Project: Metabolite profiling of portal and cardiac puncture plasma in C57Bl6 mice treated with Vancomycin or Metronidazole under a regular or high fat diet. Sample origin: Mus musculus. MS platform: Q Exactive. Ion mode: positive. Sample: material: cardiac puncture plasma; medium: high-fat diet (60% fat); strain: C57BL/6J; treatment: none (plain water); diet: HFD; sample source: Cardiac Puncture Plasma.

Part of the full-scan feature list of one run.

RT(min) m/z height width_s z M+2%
1.98 133.085 2.0e5 12 - -
1.98 203.127 1.9e5 3 - -
1.98 189.069 1.6e6 6 1 -
1.98 274.076 1.5e6 9 - -
1.98 158.026 1.2e6 5 1 -
1.98 79.021 6.2e5 22 - -
1.98 182.019 3.2e5 3 - -
1.98 130.049 2.8e5 5 - -
1.98 189.063 2.5e5 4 - -
1.98 89.059 2.2e5 14 - -
1.99 250.054 2.8e5 5 - -
2.00 174.050 5.4e5 11 - -
2.00 342.042 4.7e5 6 - -
2.00 283.048 2.9e5 8 - -
2.00 338.047 1.2e6 10 - -
2.00 444.054 7.4e5 9 - -
2.00 177.042 4.1e5 8 - -
2.00 393.047 3.2e5 8 - -
2.00 503.048 2.0e5 8 - -
2.01 713.060 1.4e6 10 1 80
2.01 711.063 1.2e6 9 1 -
2.01 340.045 9.9e5 10 - -
2.01 446.051 8.9e5 9 - -
2.01 709.066 6.6e5 9 1 -
2.01 300.199 6.5e5 19 - -
2.01 336.050 6.4e5 9 - -
2.01 501.051 4.2e5 9 - -
2.01 179.039 3.9e5 7 - -
2.01 442.057 3.3e5 8 - -
2.01 719.052 3.1e5 7 - -
2.01 389.054 1.7e5 7 - -
2.01 717.055 6.5e5 7 - -
2.01 499.054 6.0e5 8 - -
2.01 448.048 5.1e5 9 - -
2.01 256.174 5.0e5 23 - -
2.01 285.045 4.8e5 8 - -
2.01 287.042 3.0e5 7 - -
2.01 276.128 1.7e5 8 - -
2.01 495.060 1.7e5 7 - -
2.02 395.045 1.8e5 5 - -
2.02 74.096 2.1e6 5 - -
2.03 223.987 2.7e5 15 - -
2.04 102.127 4.7e5 10 - -
2.04 86.096 2.5e5 4 - -
2.05 232.153 1.2e6 8 1 -
2.05 184.985 3.0e5 8 - -
2.05 460.266 5.7e5 12 1 -
2.07 130.060 5.2e5 16 - -
2.07 254.113 1.8e5 8 - -
2.07 144.981 4.5e5 1 - -
2.07 85.039 2.2e5 18 - -
2.07 146.979 2.1e5 2 - -
2.08 74.096 1.7e6 8 - -
2.08 690.612 2.1e5 15 - -
2.09 226.082 1.0e6 10 - -
2.09 369.349 1.8e6 16 1 6
2.11 251.183 1.8e5 16 - -
2.13 250.986 2.5e5 16 - -
2.17 144.981 5.3e5 2 - -
2.17 146.979 3.5e5 1 - -
2.19 624.442 2.2e5 6 1 -
2.22 305.193 3.0e5 10 1 -
2.23 269.173 4.1e5 10 - -
2.23 225.998 1.2e6 6 1 9
2.24 350.215 2.0e5 6 - -
2.24 271.152 1.8e6 6 1 -
2.24 289.162 4.6e5 8 - -
2.24 253.142 2.8e5 8 1 -
2.24 306.189 2.2e5 8 - -
2.25 333.188 5.7e5 6 - -
2.26 373.127 2.2e5 5 - -
2.26 158.153 1.7e5 7 - -
2.27 144.981 4.8e5 2 - -
2.27 371.121 3.7e5 5 - -
2.27 146.980 3.0e5 1 - -
2.27 372.125 1.2e6 8 - -
2.28 313.160 1.8e6 4 1 -
2.28 336.235 1.2e6 5 1 -
2.28 253.118 2.3e5 5 - -
2.28 389.151 1.8e5 6 - -
2.29 149.059 3.3e5 7 - -
2.29 336.323 1.7e5 2 - -
2.29 203.090 2.2e6 6 1 -
2.29 220.117 1.7e6 10 1 -
2.29 299.144 3.5e5 3 - -
2.29 186.083 2.5e5 6 - -
2.29 205.106 2.3e5 6 - -
2.30 234.132 1.3e6 3 1 -
2.30 159.064 1.1e6 2 1 -
2.30 380.334 3.4e5 3 - -
2.30 489.206 2.3e5 2 - -
2.30 322.220 2.2e5 4 - -
2.30 344.093 2.1e5 2 - -
2.30 173.080 2.4e6 2 1 -
2.30 277.162 1.8e6 2 1 -
2.30 155.069 1.5e6 2 1 -
2.30 137.059 1.4e6 2 1 -
2.30 315.131 1.1e6 3 1 -
2.30 225.111 8.7e5 3 1 -
2.30 373.137 4.4e5 2 1 -
2.30 113.059 3.6e5 3 - -
2.30 127.075 3.6e5 2 - -
2.30 163.074 3.0e5 3 - -
2.30 391.147 2.6e5 4 - -
2.30 416.200 2.1e5 2 - -
2.30 303.178 2.1e5 4 - -
2.30 172.169 1.9e5 2 - -
2.30 109.064 1.7e5 2 - -
2.31 243.121 2.7e6 3 1 6
2.31 256.225 1.5e6 2 1 -
2.31 173.116 1.4e6 2 1 -
2.31 248.147 1.4e6 6 1 -
2.31 141.090 1.3e6 6 1 -
2.31 155.106 1.0e6 3 1 -
2.31 188.099 9.9e5 4 1 -
2.31 175.147 9.1e5 2 - -
2.31 87.080 5.4e5 3 - -
2.31 105.090 5.2e5 3 - -
2.31 261.131 5.2e5 3 1 -
2.31 141.054 4.8e5 3 - -
2.31 540.231 4.0e5 2 1 -
2.31 181.085 3.6e5 3 - -
2.31 211.132 3.4e5 5 - -
2.31 258.204 3.2e5 2 - -
2.31 190.143 3.1e5 2 - -
2.31 154.085 3.0e5 2 - -
2.31 326.303 2.8e5 2 - -
2.31 152.070 2.6e5 3 - -
2.31 109.101 2.4e5 2 - -
2.31 229.178 2.1e5 2 - -
2.31 254.210 2.0e5 2 - -
2.31 363.152 2.0e5 3 - -
2.31 105.069 1.9e5 5 - -
2.31 386.225 1.7e5 2 - -
2.31 211.168 2.3e6 2 1 -
2.31 193.158 2.1e6 2 1 -
2.31 285.129 1.5e6 3 1 -
2.31 273.252 1.3e6 2 1 -
2.31 197.153 7.6e5 2 - -
2.31 559.170 5.8e5 2 1 -
2.31 95.085 5.7e5 3 - -
2.31 137.095 5.4e5 2 - -
2.31 250.176 4.3e5 2 - -
2.31 167.106 4.1e5 5 - -
2.31 209.116 3.8e5 5 - -
2.31 81.069 3.3e5 3 - -
2.31 161.131 3.0e5 2 - -
2.31 265.080 2.5e5 2 - -
2.31 240.194 2.3e5 2 - -
2.31 328.318 2.3e5 2 - -
2.31 360.161 2.0e5 2 - -
2.31 272.220 1.9e5 2 - -
2.31 115.075 1.8e5 2 - -
2.32 166.085 6.5e5 2 - -
2.32 179.142 5.2e5 2 - -
2.32 300.287 3.4e5 2 - -
2.32 345.142 3.1e5 3 - -
2.32 278.158 3.0e5 3 - -
2.32 73.064 2.8e5 3 - -
2.32 466.407 2.8e5 2 - -
2.32 215.163 2.1e5 2 - -
2.32 178.085 1.8e5 2 - -
2.32 153.090 1.2e6 3 1 -
2.32 246.058 7.4e5 2 1 -
2.32 224.184 6.6e5 3 - -
2.32 346.145 6.4e5 2 - -
2.32 438.376 5.7e5 3 1 -
2.32 377.168 5.3e5 3 1 -
2.32 452.391 5.2e5 3 1 -
2.32 131.106 4.5e5 3 - -
2.32 217.161 4.4e5 5 1 -
2.32 149.095 2.4e5 4 - -
2.32 246.168 2.2e5 2 - -
2.32 185.030 2.1e5 11 - -
2.32 358.109 2.8e5 3 - -
2.32 191.127 2.6e5 3 - -
2.32 253.103 1.9e5 4 - -
2.32 218.152 1.8e5 2 - -
2.33 615.427 2.7e6 3 1 7
2.33 177.090 1.4e6 5 1 -
2.33 200.163 1.1e6 2 1 -
2.33 279.091 5.3e5 2 1 -
2.33 224.090 2.3e5 4 - -
2.33 201.231 1.9e5 19 - -
2.33 343.185 1.7e5 2 - -
2.33 200.042 1.7e5 4 - -
2.33 195.101 1.8e6 5 1 -
2.33 230.174 7.9e5 2 1 -
2.33 308.204 7.8e5 5 - -
2.33 212.163 6.6e5 2 1 -
2.33 424.360 6.2e5 4 1 -
2.33 189.063 3.4e5 4 - -
2.34 232.068 9.6e5 4 - -
2.34 253.052 8.7e5 3 1 -
2.34 276.179 8.7e5 6 1 -
2.34 370.059 3.4e5 2 - -
2.34 145.060 3.2e5 4 - -
2.34 182.019 2.5e5 3 - -
2.34 249.031 4.4e5 3 - -
2.34 159.101 2.9e5 4 - -
2.34 276.128 2.3e5 4 - -
2.35 244.225 4.6e5 2 - -
2.35 210.111 2.5e5 5 - -
2.35 139.075 7.0e5 4 - -
2.36 342.064 1.1e6 4 - -
2.36 186.148 5.3e5 5 - -
2.36 171.050 3.4e5 7 - -
2.36 203.076 1.1e6 7 - -
2.36 242.210 9.7e5 6 1 -
2.36 198.148 5.5e5 4 1 -
2.36 191.106 5.2e5 4 1 -
2.36 242.173 4.2e5 3 - -
2.37 216.158 9.3e5 6 - -
2.37 128.045 6.4e5 7 - -
2.37 370.352 3.0e5 28 - -
2.37 362.140 2.8e5 9 - -
2.37 160.071 1.8e5 6 - -
2.38 302.230 4.6e5 6 1 -
2.38 169.133 1.7e5 3 - -
2.38 149.026 2.9e5 7 - -
2.38 102.091 1.8e5 5 - -
2.39 361.137 1.4e6 9 - -
2.39 394.219 1.4e6 5 1 4
2.39 212.091 3.1e5 7 - -
2.40 144.981 3.2e5 1 - -
2.41 219.021 3.4e5 4 - -
2.42 171.148 6.6e5 129 1 -
2.42 289.218 1.8e5 5 - -
2.42 172.132 2.1e6 7 1 -
2.43 202.143 5.9e5 8 1 -
2.43 184.132 5.5e5 7 1 -
2.43 288.215 8.4e5 6 - -
2.43 144.981 3.4e5 1 - -
2.43 137.070 2.1e5 6 - -
2.43 146.980 1.9e5 1 - -
2.44 286.210 2.3e5 21 - -
2.44 482.402 2.0e5 17 - -
2.44 185.116 1.7e5 15 - -
2.46 86.096 4.1e5 18 - -
2.46 269.184 3.0e5 22 - -
2.46 390.135 2.9e5 13 - -
2.46 173.164 1.9e5 5 - -
2.47 132.101 2.0e6 6 1 -
2.47 372.125 7.0e5 14 - -
2.47 332.252 3.5e5 18 1 -
2.47 682.121 1.7e5 7 - -
2.48 200.091 2.0e5 19 - -
2.48 272.184 2.6e5 14 - -
2.48 158.117 2.0e5 14 - -
2.49 216.194 2.3e6 6 1 -
2.49 170.117 1.0e6 10 1 -
2.49 188.127 4.7e5 10 - -
2.49 463.853 1.9e5 13 - -
2.49 156.101 8.7e5 19 - -
2.49 274.199 7.9e5 7 1 -
2.49 114.029 4.8e5 13 - -
2.50 256.189 1.9e5 8 - -
2.51 128.106 2.4e5 22 - -
2.51 461.855 1.9e5 13 - -
2.51 347.157 1.7e5 12 - -
2.54 132.101 2.0e6 10 - -
2.54 157.035 2.4e5 14 - -
2.54 295.046 1.9e5 23 - -
2.55 242.173 3.4e5 12 - -
2.56 251.183 6.3e5 13 1 -
2.56 171.075 2.8e5 15 - -
2.56 319.126 2.3e5 15 - -
2.56 363.214 6.5e5 9 1 -
2.58 177.090 9.8e5 9 - -
2.60 260.184 1.9e5 12 - -
2.61 135.080 5.4e5 17 - -
2.62 165.075 3.5e5 16 - -
2.62 151.005 7.2e5 22 - -
2.62 247.053 6.3e5 9 - -
2.62 223.025 6.0e5 22 - -
2.62 299.147 5.4e5 16 - -
2.62 338.047 5.4e5 53 - -
2.62 250.986 2.8e5 54 - -
2.62 334.073 1.9e5 7 - -
2.63 349.235 2.7e5 11 1 -
2.63 468.386 1.8e5 18 - -
2.65 117.090 1.7e5 16 - -
2.65 193.142 8.6e5 14 - -
2.66 342.042 1.8e5 54 - -
2.67 131.533 2.5e5 1 - -
2.67 111.020 1.9e5 1 - -
2.68 228.158 2.6e5 14 - -
2.70 135.101 3.5e5 64 - -
2.70 194.080 1.3e6 13 - -
2.70 784.659 3.3e5 12 - -
2.70 221.091 2.8e5 15 1 -
2.70 200.127 2.7e5 15 - -
2.70 340.045 4.0e5 53 - -
2.72 756.627 1.9e5 14 1 -
2.73 174.112 3.6e5 15 - -
2.74 174.050 2.0e6 2 - -
2.74 219.075 1.2e6 15 1 -
2.74 234.086 1.1e6 17 - -
2.74 260.076 3.1e5 15 1 -
2.75 273.096 4.2e5 15 - -
2.76 174.050 2.7e6 1 - -
2.77 259.187 3.4e5 11 - -
2.78 144.981 3.4e5 1 - -
2.78 146.979 2.0e5 1 - -
2.79 74.060 3.4e5 11 - -
2.79 233.090 3.3e5 14 - -
2.79 161.080 3.2e5 18 - -
2.79 186.111 1.9e5 15 - -
2.80 263.104 5.8e5 17 1 -
2.80 201.101 1.7e5 16 - -
2.81 128.053 3.1e5 21 - -
2.84 249.081 6.7e5 18 - -
2.84 248.109 3.4e5 15 - -
2.85 232.117 2.5e5 20 - -
2.85 165.111 2.4e5 17 - -
2.85 237.168 3.4e5 20 - -
2.85 175.053 2.1e5 18 - -
2.85 131.044 2.0e5 18 - -
2.86 701.569 1.8e5 17 - -
2.87 294.139 6.8e5 18 1 -
2.87 713.060 5.3e5 54 - -
2.87 181.052 3.0e5 18 - -
2.87 247.106 2.4e6 15 - -
2.87 715.058 4.5e5 53 1 59
2.87 700.566 3.6e5 18 - -
2.87 266.057 3.1e5 16 - -
2.87 709.066 2.6e5 53 - -
2.88 243.096 5.5e5 21 - -
2.88 160.096 1.7e5 14 - -
2.91 444.054 2.9e5 53 - -
2.92 448.048 2.1e5 54 - -
2.93 499.054 2.2e5 54 - -
2.94 267.096 1.9e5 19 - -
2.94 711.063 4.6e5 54 - -
2.94 76.272 3.1e5 8 - -
2.94 137.070 2.8e5 9 - -
2.95 221.120 7.4e5 19 - -
2.95 179.127 4.6e5 19 - -
2.95 79.021 4.0e5 7 - -
2.95 99.043 3.7e5 9 - -
2.95 144.981 2.8e5 1 - -
2.96 285.045 1.8e5 53 - -
2.96 526.428 2.1e5 24 - -
2.98 117.054 6.6e5 20 1 -
2.98 446.051 3.2e5 53 - -
2.99 81.033 3.5e5 21 - -
3.00 174.050 2.8e6 4 - -
3.02 262.036 2.0e5 11 - -
3.02 497.057 1.8e5 53 - -
3.04 76.272 3.3e5 4 - -
3.04 337.173 2.4e5 20 - -
3.05 114.037 5.5e5 12 - -
3.06 76.272 3.5e5 2 - -
3.06 144.981 3.3e5 1 - -
3.06 86.096 3.3e5 11 - -
3.06 146.979 1.8e5 1 - -
3.06 171.050 3.1e5 16 - -
3.08 160.132 1.7e5 19 - -
3.08 336.050 2.7e5 54 - -
3.09 97.039 4.0e5 14 - -
3.09 347.121 1.9e6 17 - -
3.09 133.049 2.6e5 20 - -
3.09 208.096 2.1e5 12 - -
3.10 114.037 5.4e5 4 - -
3.11 143.044 2.3e5 16 - -
3.13 74.096 5.4e5 5 - -
3.13 76.272 3.9e5 5 - -
3.13 76.271 2.6e5 7 - -
3.14 111.055 9.8e5 11 - -
3.15 194.047 2.4e5 8 - -
3.15 203.076 6.7e5 16 1 -
3.15 348.124 3.4e5 18 1 -
3.15 156.039 2.9e5 17 - -
3.15 212.163 1.3e6 18 - -
3.15 128.045 5.5e5 16 - -
3.15 79.021 4.4e5 16 - -
3.15 76.271 4.1e5 10 - -
3.15 287.214 3.6e5 19 1 -
3.17 114.037 4.5e5 4 - -
3.17 213.167 1.7e5 14 - -
3.18 251.101 7.8e5 11 - -
3.18 668.453 3.3e5 17 - -
3.18 270.187 1.8e5 20 - -
3.20 286.210 2.5e6 19 - -
3.20 269.184 1.3e6 18 - -
3.20 131.117 5.4e5 14 - -
3.20 86.096 3.1e5 5 - -
3.20 224.090 2.2e5 9 - -
3.21 331.268 2.4e5 13 1 -
3.21 223.153 7.2e5 21 - -
3.21 76.384 1.7e5 24 - -
3.22 731.521 3.3e5 11 - -
3.24 291.168 1.3e6 19 1 -
3.24 76.272 5.0e5 9 - -
3.24 708.445 3.1e5 11 - -
3.24 689.472 2.4e5 21 - -
3.24 146.080 1.9e5 19 - -
3.25 124.086 4.6e5 2 - -
3.28 74.351 3.2e5 3 - -
3.28 74.350 1.9e5 2 - -
